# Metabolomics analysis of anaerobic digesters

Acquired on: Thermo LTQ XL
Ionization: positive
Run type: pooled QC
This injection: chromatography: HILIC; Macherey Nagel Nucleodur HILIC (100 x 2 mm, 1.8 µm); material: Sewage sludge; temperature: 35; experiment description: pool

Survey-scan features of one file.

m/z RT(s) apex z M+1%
88.075 2 6.2e5 - -
88.075 5 6.1e5 - -
88.075 7 6.4e5 - -
88.075 12 6.3e5 - -
88.075 14 6.1e5 - -
88.075 18 6.5e5 - -
79.989 18 4.4e5 - -
88.075 30 5.6e5 1 2
88.075 31 4.5e5 1 2
88.075 38 5.6e5 - -
79.989 41 3.7e5 - -
88.075 46 5.4e5 - -
251.185 47 6.0e5 - -
164.110 48 8.2e5 1 3
290.268 49 6.1e5 1 12
59.060 49 5.1e5 - -
242.284 52 6.9e5 1 9
59.060 52 7.8e5 1 2
164.110 54 1.4e6 1 3
59.060 55 7.4e5 - -
195.122 93 5.4e5 1 5
137.045 170 5.3e5 1 2
137.045 174 6.4e5 - -
137.045 177 7.4e5 - -
88.075 186 3.8e5 - -
136.061 187 4.9e5 1 3
136.061 188 5.7e5 1 2
137.045 189 2.3e6 - -
252.109 195 3.8e6 1 10
136.061 195 7.3e5 1 2
88.075 195 4.7e5 - -
137.045 197 2.7e6 1 3
268.104 198 2.3e6 - -
136.061 202 6.9e5 - -
137.045 205 2.9e6 - -
136.062 205 5.8e5 - -
137.045 209 3.3e6 - -
88.075 211 5.6e5 - -
137.045 217 3.5e6 - -
88.075 217 5.9e5 - -
88.075 222 5.2e5 - -
137.045 223 3.5e6 - -
88.075 226 5.8e5 1 2
137.045 231 3.7e6 - -
136.061 231 6.3e5 - -
136.061 237 6.8e5 - -
137.045 238 4.0e6 - -
88.075 238 6.8e5 1 2
137.045 240 3.5e6 - -
136.061 241 7.1e5 1 3
88.075 243 5.4e5 - -
88.075 247 6.2e5 1 2
137.045 250 3.4e6 - -
136.061 255 7.5e5 - -
88.075 255 6.4e5 1 2
88.075 259 6.6e5 1 2
137.045 260 2.8e6 - -
136.061 260 7.7e5 - -
88.075 261 5.9e5 - -
137.045 262 2.6e6 - -
88.075 265 6.1e5 - -
88.075 268 6.2e5 - -
137.045 269 2.7e6 - -
88.075 279 5.9e5 - -
88.075 281 6.1e5 - -
136.061 283 7.9e5 - -
88.075 283 6.0e5 - -
136.061 284 7.4e5 - -
137.045 292 1.5e6 - -
88.075 294 6.2e5 - -
88.075 298 5.9e5 - -
136.061 298 4.5e5 - -
137.045 300 1.3e6 - -
88.075 300 6.3e5 - -
79.989 300 3.8e5 1 1
88.075 311 5.9e5 - -
79.989 315 4.1e5 - -
88.075 317 6.3e5 - -
79.989 321 3.9e5 1 2
137.045 323 1.3e6 - -
269.088 323 3.6e5 1 6
164.110 326 3.6e5 - -
79.989 330 6.0e5 - -
69.044 330 3.7e5 - -
88.075 331 5.8e5 - -
88.075 334 5.1e5 - -
79.989 339 6.0e5 - -
60.044 339 3.6e5 1 1
164.110 341 5.1e5 1 4
88.075 342 5.1e5 - -
137.045 344 4.1e5 - -
79.989 347 6.0e5 - -
164.110 349 6.2e5 - -
69.044 349 3.6e5 - -
88.075 353 5.5e5 - -
274.274 353 5.4e5 1 11
79.989 354 5.7e5 1 1
79.989 356 6.8e5 - -
112.050 359 7.0e5 - -
112.050 364 1.3e6 - -
88.075 364 5.2e5 - -
59.060 364 3.6e5 - -
79.989 365 7.2e5 - -
112.050 366 1.1e6 - -
164.110 370 1.1e6 - -
59.060 371 4.6e5 - -
79.989 372 8.2e5 - -
152.056 373 3.9e5 - -
112.050 373 2.3e6 1 2
79.989 375 5.9e5 - -
112.050 377 2.8e6 1 1
79.989 377 7.0e5 1 2
164.110 378 1.4e6 - -
59.060 378 4.2e5 - -
112.050 379 3.0e6 - -
112.050 382 3.1e6 - -
164.110 382 1.6e6 - -
152.056 382 8.3e5 - -
59.060 382 4.4e5 - -
88.075 383 4.4e5 - -
112.050 384 3.2e6 - -
79.989 385 6.5e5 - -
59.060 385 5.1e5 - -
112.050 388 3.4e6 1 2
228.098 388 1.0e6 1 5
112.050 390 3.4e6 - -
164.110 390 2.0e6 - -
152.056 392 8.0e5 - -
59.060 393 4.8e5 1 1
112.050 394 3.2e6 - -
112.050 397 2.9e6 - -
112.050 399 2.5e6 - -
164.110 400 2.1e6 - -
455.188 400 7.6e5 1 13
152.056 404 9.3e5 - -
59.060 404 4.4e5 1 1
454.346 409 5.2e5 - -
112.050 410 9.8e5 - -
152.056 411 1.2e6 1 3
453.343 412 3.3e6 - -
475.325 412 2.3e6 1 15
491.299 412 8.8e5 1 22
268.104 412 3.8e5 - -
290.269 418 1.2e6 1 12
164.110 419 3.2e6 - -
59.060 419 5.3e5 - -
59.060 422 5.0e5 1 2
274.274 429 7.6e6 1 15
164.110 431 4.3e6 - -
130.159 436 3.7e5 - -
164.110 439 4.9e6 - -
59.060 441 6.4e5 - -
164.110 452 5.3e6 - -
230.248 452 9.6e5 1 9
101.071 455 3.7e5 - -
59.060 458 6.7e5 - -
130.159 458 6.2e5 - -
164.110 459 5.9e6 - -
101.071 459 3.9e5 - -
679.511 467 5.1e6 1 27
701.493 467 1.4e6 1 31
717.467 467 7.3e5 1 37
359.233 468 1.1e7 2 39
164.110 469 5.2e6 - -
164.110 473 6.7e6 - -
59.060 476 7.6e5 1 1
164.110 478 8.3e6 1 0
123.091 481 4.1e5 - -
130.159 483 4.4e5 - -
101.071 484 4.7e5 - -
123.091 484 4.1e5 - -
59.060 485 1.0e6 - -
123.091 486 5.6e5 - -
101.071 493 6.0e5 1 2
165.109 493 4.0e5 - -
164.110 493 9.3e6 - -
123.091 494 1.3e6 - -
472.316 494 5.6e5 2 49
245.186 496 5.4e5 1 8
130.159 496 4.4e5 - -
123.091 497 2.0e6 1 3
123.091 500 1.8e6 1 3
164.110 502 9.7e6 - -
164.110 507 1.0e7 1 0
165.113 507 6.4e5 1 2
165.109 507 4.3e5 - -
59.060 508 1.1e6 - -
130.159 508 5.0e5 - -
164.110 509 1.0e7 - -
59.060 512 1.0e6 - -
59.060 514 1.1e6 - -
123.091 515 1.4e6 - -
231.170 515 4.0e5 1 7
166.086 516 4.3e5 - -
123.091 518 1.4e6 - -
164.110 518 9.3e6 - -
59.060 520 1.4e6 - -
130.159 521 4.8e5 - -
123.091 522 1.4e6 - -
164.110 523 7.4e6 - -
